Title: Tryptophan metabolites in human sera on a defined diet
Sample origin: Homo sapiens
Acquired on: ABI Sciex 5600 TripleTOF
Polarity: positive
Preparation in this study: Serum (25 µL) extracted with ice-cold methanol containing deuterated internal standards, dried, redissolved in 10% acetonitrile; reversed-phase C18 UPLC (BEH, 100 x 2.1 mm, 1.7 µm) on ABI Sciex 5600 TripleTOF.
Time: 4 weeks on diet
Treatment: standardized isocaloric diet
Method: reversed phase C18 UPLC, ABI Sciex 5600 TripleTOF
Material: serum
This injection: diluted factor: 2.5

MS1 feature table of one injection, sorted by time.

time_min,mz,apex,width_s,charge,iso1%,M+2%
9.78,132.016,7.5e1,122,-,-,-
9.81,191.126,3.3e2,11,-,-,-
9.81,144.079,1.3e2,41,-,-,-
9.81,155.098,1.1e2,30,-,-,-
9.81,199.119,1.1e2,18,-,-,-
9.81,197.177,8.8e1,14,-,-,-
9.85,213.134,2.8e2,11,-,-,-
9.85,128.082,9.3e1,60,-,-,-
9.85,258.915,9.3e1,48,-,-,-
9.85,74.065,8.7e1,21,-,-,-
9.85,99.052,6.3e1,30,-,-,-
9.85,84.952,5.5e1,23,-,-,-
9.89,343.193,7.7e2,18,-,-,-
9.89,122.107,7.0e2,57,-,-,-
9.89,136.075,5.3e2,11,-,-,-
9.89,305.231,5.2e2,21,-,-,-
9.89,263.156,4.2e2,18,-,-,-
9.89,300.179,3.5e2,14,-,-,-
9.89,239.190,3.5e2,21,-,-,-
9.89,100.965,3.4e2,64,-,-,-
9.89,121.113,3.4e2,9,-,-,-
9.89,352.354,3.2e2,23,-,-,-
9.89,369.232,3.0e2,14,-,-,-
9.89,309.203,2.8e2,11,-,-,-
9.89,190.953,2.7e2,41,-,-,-
9.89,241.279,2.7e2,60,-,-,-
9.89,172.011,2.6e2,9,-,-,-
9.89,117.970,2.5e2,28,-,-,-
9.89,221.142,2.5e2,39,-,-,-
9.89,355.215,2.2e2,32,-,-,-
9.89,207.122,2.0e2,14,-,-,-
9.89,309.263,1.9e2,18,-,-,-
9.89,129.081,1.8e2,28,-,-,-
9.89,301.107,1.8e2,14,-,-,-
9.89,206.106,1.7e2,9,-,-,-
9.89,237.175,1.7e2,34,-,-,-
9.89,258.126,1.7e2,7,-,-,-
9.89,141.080,1.6e2,14,-,-,-
9.89,163.128,1.6e2,48,-,-,-
9.89,110.970,1.4e2,23,-,-,-
9.89,336.169,1.4e2,51,-,-,-
9.89,145.968,1.3e2,23,-,-,-
9.89,163.094,1.2e2,9,-,-,-
9.89,367.343,1.1e2,23,-,-,-
9.89,141.106,1.1e2,34,-,-,-
9.89,243.913,1.1e2,21,-,-,-
9.89,339.311,9.6e1,14,-,-,-
9.89,133.114,9.3e1,44,-,-,-
9.89,109.074,9.1e1,28,-,-,-
9.89,125.997,7.8e1,32,-,-,-
9.93,281.171,4.2e2,21,-,-,-
9.93,84.003,2.6e2,57,-,-,-
9.93,69.049,2.2e2,32,-,-,-
9.93,249.140,1.8e2,44,-,-,-
9.93,144.115,1.1e2,32,-,-,-
9.93,85.001,9.9e1,92,-,-,-
9.93,158.098,6.9e1,23,-,-,-
9.93,83.945,6.4e1,23,-,-,-
9.97,269.204,4.2e2,11,-,-,-
9.97,203.074,1.6e2,28,-,-,-
10.01,157.137,8.2e2,14,-,-,-
10.01,267.188,6.0e2,16,-,-,-
10.01,107.095,5.1e2,11,-,-,-
10.01,171.118,3.9e2,23,-,-,-
10.01,55.011,3.0e2,48,-,-,-
10.01,69.998,2.9e2,39,-,-,-
10.01,417.263,2.5e2,18,-,-,-
10.01,72.942,2.4e2,110,-,-,-
10.01,307.187,2.2e2,60,-,-,-
10.01,433.331,2.2e2,18,-,-,-
10.01,197.104,1.2e2,28,-,-,-
10.01,81.076,1.2e2,41,-,-,-
10.01,311.184,1.0e2,23,-,-,-
10.01,158.018,6.9e1,23,-,-,-
10.01,86.067,6.0e1,32,-,-,-
10.04,373.233,8.8e2,14,-,-,-
10.04,153.143,7.4e2,12,-,-,-
10.04,330.238,4.6e2,16,-,-,-
10.04,268.131,4.6e2,7,-,-,-
10.04,135.129,4.1e2,9,-,-,-
10.04,140.082,3.3e2,28,-,-,-
10.04,239.115,3.1e2,12,-,-,-
10.04,315.217,2.9e2,18,-,-,-
10.04,90.514,2.7e2,16,-,-,-
10.04,167.123,2.1e2,16,-,-,-
10.04,181.141,1.9e2,14,-,-,-
10.04,247.921,1.8e2,18,-,-,-
10.04,265.135,1.7e2,14,-,-,-
10.04,193.104,1.6e2,14,-,-,-
10.04,126.066,1.4e2,16,-,-,-
10.04,115.950,1.4e2,28,-,-,-
10.04,123.128,8.5e1,32,-,-,-
10.04,113.070,8.1e1,21,-,-,-
10.04,100.942,7.7e1,21,-,-,-
10.08,55.937,2.6e2,53,-,-,-
10.08,275.195,1.0e2,18,-,-,-
10.08,195.140,5.9e1,21,-,-,-
10.12,353.245,3.4e2,9,-,-,-
10.12,143.120,1.7e2,23,-,-,-
10.12,195.123,1.1e2,30,-,-,-
